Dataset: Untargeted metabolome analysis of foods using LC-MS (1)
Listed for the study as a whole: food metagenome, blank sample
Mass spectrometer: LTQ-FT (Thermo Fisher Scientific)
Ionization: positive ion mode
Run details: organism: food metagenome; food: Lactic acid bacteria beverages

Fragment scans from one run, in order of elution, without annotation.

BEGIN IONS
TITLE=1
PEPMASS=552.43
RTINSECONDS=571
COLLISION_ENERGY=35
314.3286 13
362.4223 16
438.9566 60
444.4280 19
472.0488 36
480.0901 27
486.4373 62
500.0519 21
506.9243 55
511.1041 15
516.0243 21
524.9333 33
531.7321 28
532.6291 43
534.8396 38
536.2176 100
539.7110 87
542.6821 9
END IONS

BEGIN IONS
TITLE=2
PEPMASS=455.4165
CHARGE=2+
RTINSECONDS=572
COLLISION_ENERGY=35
339.0357 31
340.7165 100
395.0106 24
409.1525 33
419.5636 90
591.4890 90
592.5224 52
END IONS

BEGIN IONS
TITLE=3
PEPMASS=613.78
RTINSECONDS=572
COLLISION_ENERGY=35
178.0559 80
475.1432 81
478.9704 54
482.9990 26
483.7870 20
499.7737 68
559.0316 55
580.9528 24
590.1723 100
END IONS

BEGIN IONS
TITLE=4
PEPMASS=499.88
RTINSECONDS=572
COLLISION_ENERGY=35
332.3579 36
369.0568 32
369.9736 100
371.0295 84
385.0278 91
387.2024 58
388.0002 23
388.9704 24
402.9670 41
425.9923 42
428.4434 27
445.1086 28
463.2065 36
472.1747 76
473.0842 55
481.3836 61
488.1231 38
490.5439 49
END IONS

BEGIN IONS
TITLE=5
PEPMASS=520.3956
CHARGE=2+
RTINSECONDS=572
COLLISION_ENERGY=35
215.2547 9
404.9641 30
433.0630 14
465.5489 13
467.4897 26
473.9124 100
474.8267 12
475.6182 11
484.4095 15
491.8671 28
496.6459 34
497.6288 10
504.8917 33
506.1211 38
546.6240 10
611.7997 15
824.6052 13
868.0195 20
END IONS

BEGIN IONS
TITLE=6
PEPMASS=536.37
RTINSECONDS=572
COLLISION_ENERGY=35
448.4707 32
476.9662 11
483.8542 9
490.2856 100
500.2224 16
505.5617 43
507.7256 21
509.0643 6
518.4456 9
526.7791 15
END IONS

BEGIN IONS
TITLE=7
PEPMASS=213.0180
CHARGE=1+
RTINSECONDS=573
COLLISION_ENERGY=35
166.7983 100
171.8718 20
END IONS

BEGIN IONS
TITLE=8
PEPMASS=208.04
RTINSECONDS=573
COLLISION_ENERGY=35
167.1353 50
173.1114 32
184.9840 100
193.9440 79
196.0492 30
END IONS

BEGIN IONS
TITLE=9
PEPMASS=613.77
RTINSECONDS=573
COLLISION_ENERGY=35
215.0361 25
215.8432 27
473.2683 11
483.2293 100
483.9733 40
501.7825 12
503.0872 27
512.7645 34
536.4844 9
540.8981 10
568.1887 12
586.9477 38
590.7099 93
END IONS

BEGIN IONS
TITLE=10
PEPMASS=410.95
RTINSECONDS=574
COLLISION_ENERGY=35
176.8190 4
281.1638 22
295.1627 16
296.9375 60
304.7667 18
337.1533 16
344.9501 7
346.0136 8
356.3928 43
360.2982 5
363.0783 5
364.7151 64
382.4225 27
395.9220 4
398.4234 100
401.4758 39
END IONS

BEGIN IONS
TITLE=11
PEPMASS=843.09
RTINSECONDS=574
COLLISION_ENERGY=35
430.9409 12
458.9824 19
459.9448 74
461.1898 48
474.8478 16
490.4679 7
588.9442 72
604.7797 36
690.9426 8
703.7996 8
705.2847 11
718.8862 46
728.8936 59
777.3892 83
790.4993 70
797.8685 100
818.4764 8
END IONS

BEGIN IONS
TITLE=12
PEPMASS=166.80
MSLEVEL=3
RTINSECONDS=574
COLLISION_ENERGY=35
125.8958 100
END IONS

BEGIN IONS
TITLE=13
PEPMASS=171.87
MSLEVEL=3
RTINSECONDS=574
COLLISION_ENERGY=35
125.8731 100
END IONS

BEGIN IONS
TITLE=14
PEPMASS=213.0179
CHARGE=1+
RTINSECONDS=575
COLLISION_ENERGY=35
166.7998 100
171.8184 11
END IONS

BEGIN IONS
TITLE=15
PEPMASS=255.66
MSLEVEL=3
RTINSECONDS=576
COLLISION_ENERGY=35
214.9751 100
END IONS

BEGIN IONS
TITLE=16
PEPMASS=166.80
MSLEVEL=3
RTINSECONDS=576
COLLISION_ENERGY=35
125.8318 100
END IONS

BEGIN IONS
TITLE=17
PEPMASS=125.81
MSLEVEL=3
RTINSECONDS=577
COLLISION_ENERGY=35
84.7633 100
END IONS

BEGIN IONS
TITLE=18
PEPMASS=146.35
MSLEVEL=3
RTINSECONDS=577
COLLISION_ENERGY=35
125.8517 100
134.6190 64
END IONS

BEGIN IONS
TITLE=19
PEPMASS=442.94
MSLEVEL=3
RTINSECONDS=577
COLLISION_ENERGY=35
215.0433 12
328.9108 100
346.3033 27
END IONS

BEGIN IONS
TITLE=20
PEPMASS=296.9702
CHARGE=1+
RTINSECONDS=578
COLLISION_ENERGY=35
183.1458 7
193.8436 6
240.0322 13
250.1566 6
251.2687 20
255.1681 12
255.7961 100
267.0057 8
271.1338 11
276.3402 6
279.2614 11
291.2951 17
END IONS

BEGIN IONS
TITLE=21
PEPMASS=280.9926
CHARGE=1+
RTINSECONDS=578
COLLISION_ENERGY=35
239.8033 100
END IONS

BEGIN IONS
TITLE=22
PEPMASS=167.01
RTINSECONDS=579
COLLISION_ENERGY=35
125.8357 100
END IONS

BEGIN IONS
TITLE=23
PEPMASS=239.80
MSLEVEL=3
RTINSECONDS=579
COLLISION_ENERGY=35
198.9885 100
216.7962 8
END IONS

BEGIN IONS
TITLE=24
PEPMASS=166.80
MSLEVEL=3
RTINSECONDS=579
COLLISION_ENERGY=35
125.8863 100
143.4895 6
END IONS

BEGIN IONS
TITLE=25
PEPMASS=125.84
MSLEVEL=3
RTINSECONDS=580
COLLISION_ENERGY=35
84.8748 100
END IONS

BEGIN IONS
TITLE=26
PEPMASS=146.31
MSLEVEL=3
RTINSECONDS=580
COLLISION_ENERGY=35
125.9943 100
134.9632 16
END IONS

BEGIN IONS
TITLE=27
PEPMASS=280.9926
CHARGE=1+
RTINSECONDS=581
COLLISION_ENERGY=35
239.7914 100
END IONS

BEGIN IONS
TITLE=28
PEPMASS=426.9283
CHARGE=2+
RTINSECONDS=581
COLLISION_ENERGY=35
198.9488 10
313.0187 100
330.6652 11
378.5994 9
405.9144 6
406.6869 5
420.6139 4
END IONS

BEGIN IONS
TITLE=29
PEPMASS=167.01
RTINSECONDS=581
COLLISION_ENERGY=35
138.8583 12
148.8280 22
154.1247 33
155.0444 100
END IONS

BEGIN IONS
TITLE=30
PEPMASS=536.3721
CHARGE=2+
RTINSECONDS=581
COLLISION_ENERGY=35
474.9916 60
482.7414 54
498.6956 21
505.4116 42
508.6193 21
517.9813 17
522.0401 100
524.3858 42
527.1019 27
538.0402 48
554.3888 39
588.7747 47
597.0300 15
597.8456 18
716.0717 15
759.3452 20
799.6293 44
801.1854 21
END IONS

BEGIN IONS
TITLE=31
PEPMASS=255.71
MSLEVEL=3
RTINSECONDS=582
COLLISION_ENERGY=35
214.9684 100
END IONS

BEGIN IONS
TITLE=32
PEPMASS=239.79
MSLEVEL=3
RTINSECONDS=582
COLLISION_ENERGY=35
198.8908 100
216.8282 15
END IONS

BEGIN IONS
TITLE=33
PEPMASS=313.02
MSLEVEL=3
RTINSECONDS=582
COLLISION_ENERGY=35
198.9526 100
216.7586 21
238.9475 5
240.0269 5
267.0311 7
END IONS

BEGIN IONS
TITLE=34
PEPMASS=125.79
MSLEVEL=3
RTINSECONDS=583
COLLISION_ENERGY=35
84.7563 100
END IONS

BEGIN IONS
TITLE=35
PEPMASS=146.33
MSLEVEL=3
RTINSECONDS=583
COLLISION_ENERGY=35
125.9594 100
132.1370 15
134.5744 54
END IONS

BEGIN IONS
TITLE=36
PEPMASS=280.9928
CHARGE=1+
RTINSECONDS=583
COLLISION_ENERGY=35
239.8134 100
END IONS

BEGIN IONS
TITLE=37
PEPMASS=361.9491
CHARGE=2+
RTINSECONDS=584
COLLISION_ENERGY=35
219.9576 54
258.6130 15
263.7800 34
302.3181 38
302.9443 24
316.7646 20
319.9378 13
349.4717 39
350.9818 100
416.2851 7
464.3558 59
469.3743 40
493.4551 26
END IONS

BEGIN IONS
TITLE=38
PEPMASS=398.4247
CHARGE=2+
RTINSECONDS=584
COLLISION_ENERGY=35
352.9122 100
370.8853 60
380.6998 5
385.8018 7
388.2711 5
448.5767 8
539.7263 5
END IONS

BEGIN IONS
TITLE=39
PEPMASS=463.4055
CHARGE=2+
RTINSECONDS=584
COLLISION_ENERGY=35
332.9591 5
346.8748 10
348.9058 100
349.8974 8
366.6346 4
END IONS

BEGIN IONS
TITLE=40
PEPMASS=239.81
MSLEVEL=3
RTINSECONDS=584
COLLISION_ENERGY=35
198.8958 100
216.8554 13
END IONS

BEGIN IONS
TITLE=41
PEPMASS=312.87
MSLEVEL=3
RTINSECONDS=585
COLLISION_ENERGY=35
199.0466 100
201.0032 5
216.5916 10
267.0857 11
END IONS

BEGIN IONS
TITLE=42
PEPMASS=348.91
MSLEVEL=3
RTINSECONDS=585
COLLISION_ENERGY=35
214.9382 53
218.9333 100
END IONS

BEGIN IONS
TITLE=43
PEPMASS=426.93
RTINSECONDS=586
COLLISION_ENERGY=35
261.0030 6
301.3596 8
302.7539 5
312.9810 100
314.1265 10
320.8726 21
330.7548 26
348.2095 9
350.9190 15
365.3174 11
378.3101 12
381.0733 26
383.7744 22
406.4466 24
408.9867 8
417.7465 9
420.7418 9
422.0937 8
END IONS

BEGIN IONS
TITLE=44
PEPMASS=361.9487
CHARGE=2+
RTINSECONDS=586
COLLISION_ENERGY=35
115.9249 22
178.1588 54
214.8937 52
253.1705 84
277.3962 58
302.2053 40
314.9183 48
316.0347 46
320.4825 22
344.0761 31
432.6583 56
435.4211 100
620.2051 18
END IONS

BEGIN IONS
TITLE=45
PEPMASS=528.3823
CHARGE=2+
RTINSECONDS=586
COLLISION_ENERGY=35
367.5786 17
399.1295 18
461.7526 33
466.7159 19
468.9513 26
482.9354 100
504.0539 23
510.0311 23
516.1876 33
518.8439 36
525.7104 33
538.3177 27
589.0077 24
594.5617 19
596.8719 21
661.8371 31
671.7674 18
903.6006 15
END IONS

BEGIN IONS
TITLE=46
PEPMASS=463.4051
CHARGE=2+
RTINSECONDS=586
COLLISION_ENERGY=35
329.0756 12
347.0009 8
348.0689 14
348.9522 100
350.0943 5
366.0597 11
402.3072 23
448.0912 8
455.0819 5
722.6835 5
826.7213 7
END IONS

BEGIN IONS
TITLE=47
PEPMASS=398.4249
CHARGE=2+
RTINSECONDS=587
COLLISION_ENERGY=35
282.4708 4
284.9893 4
296.3580 5
322.9578 8
342.4664 14
352.8867 100
370.8452 31
380.9488 6
END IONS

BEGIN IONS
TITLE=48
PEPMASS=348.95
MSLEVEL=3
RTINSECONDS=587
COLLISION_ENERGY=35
214.9301 68
218.8848 100
259.0935 4
275.1658 5
END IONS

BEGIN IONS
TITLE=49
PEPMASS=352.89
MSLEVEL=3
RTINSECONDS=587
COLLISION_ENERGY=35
195.0204 30
238.9219 100
256.9694 75
278.9811 20
309.0432 71
END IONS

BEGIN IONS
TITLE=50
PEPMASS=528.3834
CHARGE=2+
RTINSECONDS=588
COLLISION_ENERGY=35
200.9866 13
215.1114 21
246.8739 14
414.9575 52
432.2225 41
437.3619 22
444.1065 24
482.9048 100
492.4820 98
500.5577 52
554.9646 69
663.7711 16
END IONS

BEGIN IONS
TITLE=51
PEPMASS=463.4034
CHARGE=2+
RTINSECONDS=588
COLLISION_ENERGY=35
332.9761 5
346.9065 9
348.8752 100
366.4288 8
442.9384 4
END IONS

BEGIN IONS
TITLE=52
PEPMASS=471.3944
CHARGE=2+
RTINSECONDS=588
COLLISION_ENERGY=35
341.0858 100
341.9633 22
355.1173 52
356.1022 31
356.9124 52
358.3011 65
396.8322 28
425.1507 54
426.7520 36
427.9753 31
434.8346 33
442.7354 57
448.4863 44
450.8925 64
451.9123 42
455.9951 60
459.3144 30
460.0049 39
END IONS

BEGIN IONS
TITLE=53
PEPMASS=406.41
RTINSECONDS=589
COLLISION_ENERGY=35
256.0750 20
288.8060 10
332.8287 14
337.2379 9
353.8581 9
357.3027 75
359.9907 34
361.8336 12
373.9547 25
377.1185 18
377.7186 11
382.4618 11
390.4107 11
394.7703 16
396.9009 14
398.3877 9
399.7677 85
400.4852 100
END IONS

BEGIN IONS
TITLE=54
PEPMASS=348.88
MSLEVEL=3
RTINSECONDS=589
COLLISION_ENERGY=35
214.9843 58
218.8606 100
END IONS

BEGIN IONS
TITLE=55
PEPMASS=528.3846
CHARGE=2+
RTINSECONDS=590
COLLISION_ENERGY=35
222.3064 12
398.2278 18
408.6945 15
436.8990 26
443.7959 100
444.9424 23
482.9971 38
485.0399 52
487.1309 26
497.3547 34
499.8733 12
505.0336 16
513.0580 57
519.8659 42
664.3392 30
978.9514 43
999.3215 27
1043.2710 22
END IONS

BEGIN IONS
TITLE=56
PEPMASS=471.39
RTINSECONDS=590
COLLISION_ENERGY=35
291.2691 16
341.1686 88
345.0943 12
356.9842 37
358.1884 42
366.3195 100
372.9561 13
415.1508 22
425.4160 77
427.0378 17
442.8585 24
443.5128 15
448.9578 56
451.4300 18
458.9723 63
END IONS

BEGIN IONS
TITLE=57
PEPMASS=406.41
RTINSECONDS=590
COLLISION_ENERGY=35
214.9604 67
239.8254 40
290.0346 7
305.0965 15
333.8021 16
344.8661 22
353.1278 7
357.1245 83
359.7169 21
363.0238 21
377.9941 8
378.8670 22
383.4731 20
385.9961 37
388.9016 29
389.8651 14
394.4067 12
399.9017 100
END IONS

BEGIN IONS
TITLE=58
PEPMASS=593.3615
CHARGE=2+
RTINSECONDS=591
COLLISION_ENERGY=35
459.0663 8
463.0333 22
463.9505 5
476.9379 11
478.8824 100
480.0139 9
END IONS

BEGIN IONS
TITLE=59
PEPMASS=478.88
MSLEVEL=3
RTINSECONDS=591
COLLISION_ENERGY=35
344.9479 28
348.8714 100
349.8735 4
END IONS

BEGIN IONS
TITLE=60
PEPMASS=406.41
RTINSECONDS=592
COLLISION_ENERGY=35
308.0336 4
324.2812 7
336.2344 9
336.9994 16
357.3913 59
359.8168 19
361.8633 10
363.3716 30
370.2329 4
377.1222 7
379.0012 9
383.4306 11
385.7262 5
391.1314 6
400.1657 100
END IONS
